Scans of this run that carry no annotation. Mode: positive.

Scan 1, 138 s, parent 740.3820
{146.9826, 24}|{341.3056, 39}|{487.2798, 199}|{546.3550, 999}|{740.3882, 143}

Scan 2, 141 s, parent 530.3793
{104.1074, 16}|{232.9832, 83}|{250.9937, 11}|{341.3061, 130}|{347.3153, 49}|{427.2794, 20}|{471.3072, 356}|{489.2244, 313}|{507.2404, 13}|{530.3815, 999}

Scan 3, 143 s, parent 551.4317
{104.1066, 109}|{184.0734, 999}|{185.0769, 203}|{295.1956, 53}|{487.2834, 135}|{506.3624, 213}|{507.3639, 230}|{521.2623, 149}|{533.3722, 72}|{542.3307, 52}

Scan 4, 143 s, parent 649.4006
{104.1080, 406}|{184.0670, 999}|{184.0790, 216}|{502.1478, 713}|{524.3774, 729}|{563.6964, 189}|{589.2831, 966}

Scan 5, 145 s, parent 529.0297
{104.1083, 112}|{125.0008, 360}|{166.0641, 195}|{184.0738, 999}|{186.0786, 48}|{258.1087, 58}|{341.3049, 339}|{447.2999, 68}|{506.3589, 372}|{524.3748, 218}

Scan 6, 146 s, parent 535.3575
{104.1093, 102}|{195.0586, 23}|{413.2303, 35}|{431.2422, 42}|{487.2630, 54}|{490.3136, 102}|{506.3664, 152}|{508.3323, 37}|{524.3804, 27}|{535.3595, 999}

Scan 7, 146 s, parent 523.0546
{125.0027, 72}|{184.0741, 999}|{506.3547, 96}|{506.3701, 684}

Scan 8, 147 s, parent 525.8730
{86.0987, 64}|{104.1085, 223}|{105.1118, 61}|{125.0006, 104}|{166.0630, 24}|{184.0739, 999}|{185.0769, 287}|{342.3102, 56}|{507.3655, 428}|{523.7204, 51}

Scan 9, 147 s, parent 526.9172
{86.0987, 98}|{104.1083, 294}|{105.1114, 126}|{125.0009, 110}|{166.0618, 40}|{184.0735, 999}|{185.0771, 480}|{186.0778, 345}|{343.3131, 89}|{508.3698, 620}

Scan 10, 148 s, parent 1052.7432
{184.0730, 42}|{506.3623, 96}|{524.3723, 218}|{525.3588, 52}|{526.3801, 44}|{527.3859, 37}|{538.3870, 35}|{627.4751, 55}|{1047.7386, 380}|{1052.7554, 999}

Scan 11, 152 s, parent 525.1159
{86.0978, 58}|{104.1084, 224}|{125.0004, 95}|{184.0738, 999}|{185.0764, 88}|{258.1114, 36}|{341.3046, 82}|{506.3615, 440}|{507.3661, 217}|{522.7099, 47}

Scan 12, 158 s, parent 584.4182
{163.1125, 23}|{203.1443, 21}|{204.1460, 13}|{219.1750, 999}|{220.1782, 784}|{511.3000, 18}|{526.3853, 16}|{567.3649, 20}

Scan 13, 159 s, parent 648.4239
{104.1065, 12}|{124.9988, 12}|{184.0739, 239}|{219.1779, 14}|{220.1761, 8}|{532.3103, 12}|{619.1614, 41}|{637.3021, 8}|{646.3895, 11}|{648.4258, 999}

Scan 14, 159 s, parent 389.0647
{116.9686, 319}|{134.9794, 43}|{152.9890, 23}|{195.0361, 999}|{371.0556, 172}|{389.0648, 65}

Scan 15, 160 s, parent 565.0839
{116.9668, 41}|{195.0355, 246}|{268.9545, 28}|{295.0051, 21}|{310.9944, 71}|{329.0085, 145}|{353.0429, 26}|{369.8766, 24}|{371.0553, 999}|{565.0787, 45}

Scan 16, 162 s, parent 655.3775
{337.0241, 28}|{393.0870, 25}|{394.0903, 23}|{470.1208, 15}|{525.1802, 43}|{526.1843, 110}|{581.2437, 98}|{582.2468, 402}|{637.3058, 37}|{638.3098, 999}

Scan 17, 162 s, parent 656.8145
{337.0214, 111}|{525.1801, 152}|{526.1857, 280}|{581.2451, 460}|{582.2434, 480}|{583.2480, 317}|{637.3040, 999}|{638.3104, 216}|{639.3125, 998}|{656.8127, 177}

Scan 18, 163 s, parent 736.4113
{100.1135, 114}|{239.0505, 17}|{337.0246, 53}|{393.0808, 88}|{469.1167, 78}|{525.1823, 224}|{581.2442, 482}|{637.3027, 168}|{733.9360, 17}|{736.4102, 999}

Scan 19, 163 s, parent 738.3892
{102.0923, 106}|{102.1280, 28}|{525.1788, 81}|{544.3653, 17}|{581.2426, 207}|{581.2798, 19}|{637.3063, 618}|{659.2834, 49}|{720.3050, 20}|{738.3920, 999}

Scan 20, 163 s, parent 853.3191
{217.0176, 290}|{617.1832, 10}|{659.2872, 572}|{793.2387, 6}|{850.6313, 11}|{853.3143, 999}

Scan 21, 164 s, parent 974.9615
{525.1768, 22}|{581.2468, 168}|{637.3066, 999}|{638.3118, 52}|{639.3109, 51}|{640.3167, 20}|{654.3304, 133}|{659.2884, 814}|{966.4501, 37}|{974.9580, 814}

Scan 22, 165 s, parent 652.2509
{184.0737, 999}|{532.0441, 94}|{535.2800, 31}|{543.1617, 126}|{557.1597, 96}|{616.1797, 336}|{617.1973, 34}|{637.3069, 918}

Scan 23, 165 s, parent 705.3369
{69.0488, 163}|{184.0726, 56}|{184.0855, 10}|{185.0739, 16}|{511.3793, 26}|{645.1707, 39}|{645.3295, 109}|{664.2756, 29}|{687.4498, 20}|{705.3430, 999}

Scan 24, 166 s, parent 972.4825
{525.1739, 17}|{581.2439, 146}|{635.2837, 10}|{637.3078, 999}|{654.3325, 261}|{972.4863, 255}

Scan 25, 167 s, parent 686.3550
{313.1193, 15}|{369.1852, 58}|{557.2077, 52}|{613.2691, 148}|{667.2311, 17}|{669.3326, 999}|{686.3618, 170}

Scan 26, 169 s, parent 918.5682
{184.0774, 164}|{581.2443, 245}|{581.2635, 363}|{637.2771, 114}|{637.3096, 999}|{637.3394, 143}|{648.1826, 77}|{858.4119, 133}|{859.4310, 177}|{882.4601, 179}

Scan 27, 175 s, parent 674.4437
{125.0008, 9}|{184.0732, 242}|{498.1586, 18}|{557.1702, 40}|{614.1803, 156}|{614.2160, 13}|{614.2515, 12}|{616.1791, 647}|{674.4391, 999}

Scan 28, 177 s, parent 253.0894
{59.0637, 430}|{88.9380, 22}|{114.9517, 33}|{116.9685, 788}|{134.9784, 70}|{152.9887, 34}|{195.0362, 999}|{253.0895, 82}

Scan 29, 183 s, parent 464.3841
{59.0631, 92}|{59.0728, 123}|{195.0430, 413}|{207.0277, 104}|{406.3288, 48}|{429.3759, 199}|{464.3831, 999}

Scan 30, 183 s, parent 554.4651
{133.0847, 90}|{184.0708, 99}|{207.0321, 125}|{223.0642, 157}|{266.9990, 157}|{281.0506, 207}|{355.0685, 461}|{371.1025, 780}|{537.4392, 434}|{554.4650, 999}

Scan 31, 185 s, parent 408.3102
{81.0194, 139}|{195.0378, 398}|{214.1560, 317}|{221.1765, 857}|{250.1785, 999}|{266.1718, 192}|{325.1736, 162}|{362.3006, 189}|{406.2922, 449}|{408.3123, 819}

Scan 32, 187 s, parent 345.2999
{57.0738, 164}|{81.0729, 49}|{99.1140, 18}|{109.1035, 38}|{253.2554, 268}|{271.2624, 89}|{327.2869, 999}|{328.0920, 66}|{345.2954, 654}

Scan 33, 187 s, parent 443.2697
{309.2088, 999}|{327.2289, 179}|{339.0046, 182}|{340.8929, 92}|{382.9912, 49}|{383.2535, 145}|{443.2640, 619}

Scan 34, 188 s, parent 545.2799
{144.9436, 62}|{165.0334, 68}|{183.0424, 177}|{195.0333, 126}|{229.0047, 268}|{379.1058, 92}|{427.0105, 59}|{435.1702, 999}|{485.2866, 100}|{545.2778, 533}

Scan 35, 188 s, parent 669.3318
{313.1156, 72}|{369.1870, 104}|{441.9859, 116}|{557.2037, 101}|{613.2733, 270}|{616.1716, 233}|{618.0098, 137}|{618.0397, 76}|{633.1631, 133}|{669.3297, 999}

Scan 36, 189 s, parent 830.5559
{184.0747, 121}|{195.0370, 15}|{794.5562, 20}|{812.4876, 61}|{812.5468, 250}|{812.5850, 20}|{830.5474, 999}

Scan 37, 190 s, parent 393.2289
{116.9709, 73}|{149.0233, 999}|{167.0337, 161}|{195.0349, 203}|{199.1432, 60}|{232.9805, 84}|{279.1567, 65}|{293.0031, 104}|{352.3080, 97}|{376.2592, 328}

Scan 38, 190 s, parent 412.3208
{89.0627, 91}|{195.0328, 73}|{217.0176, 999}|{218.0214, 924}|{232.9814, 112}|{275.2595, 610}|{352.0475, 88}|{352.3134, 133}|{395.2827, 125}|{412.3201, 101}

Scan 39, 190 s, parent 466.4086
{57.0809, 22}|{116.9669, 32}|{133.0869, 53}|{177.1094, 20}|{195.0391, 113}|{239.1491, 92}|{324.2299, 67}|{406.2379, 15}|{449.3856, 999}|{466.4035, 697}

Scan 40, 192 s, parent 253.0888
{59.0638, 466}|{88.9384, 23}|{114.9535, 28}|{116.9685, 753}|{134.9786, 54}|{152.9893, 25}|{195.0362, 999}|{253.0890, 82}

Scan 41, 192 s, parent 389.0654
{116.9683, 326}|{134.9788, 44}|{152.9888, 26}|{195.0362, 999}|{329.0079, 19}|{371.0547, 166}|{389.0656, 49}

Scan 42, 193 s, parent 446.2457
{116.9692, 185}|{195.0350, 65}|{252.1436, 50}|{309.2076, 238}|{323.2274, 224}|{405.2291, 999}

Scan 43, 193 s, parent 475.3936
{59.0624, 57}|{181.9544, 198}|{195.0356, 92}|{327.2953, 157}|{429.3839, 128}|{434.2060, 409}|{434.2207, 310}|{440.3412, 78}|{457.4036, 238}|{475.3869, 999}

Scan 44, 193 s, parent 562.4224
{104.1073, 105}|{184.0738, 41}|{217.0184, 887}|{218.0221, 236}|{218.0445, 36}|{367.2844, 31}|{368.2882, 34}|{502.2825, 112}|{560.6606, 26}|{562.4282, 999}

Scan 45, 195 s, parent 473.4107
{189.0991, 113}|{195.0329, 65}|{237.0812, 53}|{309.2078, 43}|{310.2083, 43}|{413.2531, 60}|{430.3289, 121}|{455.3983, 142}|{455.4194, 68}|{473.4099, 999}

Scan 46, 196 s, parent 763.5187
{309.2093, 181}|{327.2231, 23}|{383.2480, 109}|{401.2579, 107}|{419.2235, 82}|{569.3053, 18}|{635.4935, 130}|{653.5027, 188}|{727.5427, 262}|{763.5187, 999}

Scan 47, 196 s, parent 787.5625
{309.2098, 201}|{327.2193, 17}|{383.2482, 90}|{401.2568, 61}|{443.2684, 856}|{635.4970, 82}|{653.5062, 91}|{667.5305, 22}|{727.5421, 354}|{787.5642, 999}

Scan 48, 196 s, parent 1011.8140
{309.2104, 49}|{383.2467, 19}|{401.2567, 18}|{635.4914, 27}|{653.5037, 29}|{667.5186, 950}|{727.5409, 132}|{1011.8126, 999}

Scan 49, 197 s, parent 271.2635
{57.0729, 87}|{59.0623, 119}|{83.0495, 70}|{102.0930, 78}|{103.0745, 78}|{116.0694, 125}|{156.0818, 96}|{176.1553, 102}|{196.0509, 162}|{271.2668, 999}

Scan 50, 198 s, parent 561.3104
{217.0185, 999}|{307.2471, 21}|{366.9915, 56}|{367.2775, 39}|{399.1642, 35}|{501.2765, 321}|{501.3025, 26}|{519.2908, 140}|{520.2692, 134}|{561.3068, 381}

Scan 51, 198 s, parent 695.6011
{59.0636, 74}|{351.0280, 66}|{351.3091, 490}|{411.0325, 572}|{429.0453, 73}|{500.3687, 231}|{501.3738, 682}|{557.1700, 187}|{580.5424, 999}|{695.6050, 93}

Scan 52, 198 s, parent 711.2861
{146.8752, 21}|{232.9808, 39}|{324.9092, 120}|{342.9187, 24}|{426.9763, 13}|{427.0116, 999}|{445.0200, 86}|{517.2596, 30}|{711.2874, 832}

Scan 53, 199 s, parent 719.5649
{104.1111, 107}|{184.0724, 505}|{184.0930, 71}|{427.0017, 162}|{427.0207, 325}|{525.3597, 180}|{615.2548, 325}|{719.5559, 999}

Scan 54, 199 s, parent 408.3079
{81.0209, 150}|{136.0731, 89}|{206.1470, 108}|{220.1665, 148}|{221.1742, 818}|{250.1781, 999}|{266.1745, 310}|{307.2490, 314}|{362.3009, 235}|{408.3107, 539}

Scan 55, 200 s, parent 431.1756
{116.9693, 261}|{134.9815, 56}|{147.1200, 53}|{161.0368, 129}|{195.0364, 689}|{225.0128, 43}|{237.0832, 999}|{279.1213, 38}|{335.1761, 70}|{431.1778, 639}

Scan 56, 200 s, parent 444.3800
{59.0642, 662}|{310.2098, 44}|{311.2995, 88}|{323.2206, 285}|{324.2284, 223}|{342.2434, 231}|{444.3831, 999}

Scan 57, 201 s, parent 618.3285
{232.9815, 46}|{441.9989, 28}|{500.1618, 45}|{517.2648, 198}|{545.1577, 63}|{559.1633, 24}|{559.1809, 111}|{618.3317, 999}

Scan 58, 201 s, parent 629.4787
{104.1067, 12}|{195.0394, 70}|{435.3440, 12}|{465.2724, 25}|{481.2941, 25}|{525.3472, 13}|{528.2076, 53}|{569.1891, 165}|{569.3937, 41}|{629.4805, 999}

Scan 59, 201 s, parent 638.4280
{59.0637, 186}|{253.0898, 60}|{354.1844, 83}|{518.2573, 64}|{578.1915, 68}|{581.2883, 45}|{582.2543, 538}|{582.2877, 295}|{621.4462, 70}|{638.4347, 999}

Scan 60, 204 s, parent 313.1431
{91.0556, 782}|{118.0859, 135}|{119.0883, 100}|{149.0235, 999}|{149.0427, 209}|{205.0849, 65}|{205.1054, 229}|{253.2220, 145}|{271.9317, 38}

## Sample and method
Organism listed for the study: Homo sapiens/Rattus norvegicus
Method: QTOF positive mode
Study: Metabolomics Workbench ST000661 - GNPS - CHOICE clinical weight loss study
